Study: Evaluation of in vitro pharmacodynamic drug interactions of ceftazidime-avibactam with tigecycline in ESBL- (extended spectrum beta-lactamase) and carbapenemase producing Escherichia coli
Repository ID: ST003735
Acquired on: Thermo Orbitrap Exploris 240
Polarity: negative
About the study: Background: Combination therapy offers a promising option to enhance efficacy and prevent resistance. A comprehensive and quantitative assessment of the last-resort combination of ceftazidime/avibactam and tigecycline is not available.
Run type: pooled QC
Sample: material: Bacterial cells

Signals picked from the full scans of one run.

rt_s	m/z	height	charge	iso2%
981	61.018	1.8e6	-	-
981	106.041	9.7e5	-	-
981	65.015	5.8e5	-	-
981	89.025	5.4e5	-	-
981	91.030	1.7e5	-	-
981	107.037	1.0e5	-	-
981	364.890	1.0e5	-	-
981	60.017	2.1e6	-	-
983	61.018	1.7e6	-	-
983	83.025	1.0e6	-	-
983	65.015	5.3e5	-	-
983	179.038	1.7e5	-	-
983	145.052	9.7e4	-	-
983	134.895	3.5e5	-	-
983	136.863	1.1e5	-	-
984	60.017	2.1e6	1	-
984	61.018	1.8e6	-	-
984	116.929	8.7e5	-	-
985	172.958	9.2e5	-	-
985	205.036	1.3e5	-	-
986	208.935	1.3e6	-	-
986	155.002	8.8e5	-	-
986	286.912	6.7e5	-	-
987	287.912	1.1e5	-	-
988	116.929	9.9e5	-	-
990	121.030	1.6e5	-	-
990	60.017	2.2e6	-	-
990	61.018	1.8e6	-	-
990	89.025	5.6e5	-	-
990	106.041	5.0e5	-	-
990	191.020	3.8e5	-	-
990	196.903	1.1e5	-	-
991	172.958	1.0e6	-	-
992	192.912	2.7e5	-	-
993	350.861	1.8e5	-	-
993	179.038	1.9e5	-	-
994	91.030	1.2e5	-	-
995	133.014	2.2e6	-	-
995	116.929	1.0e6	-	-
996	83.025	8.9e5	-	-
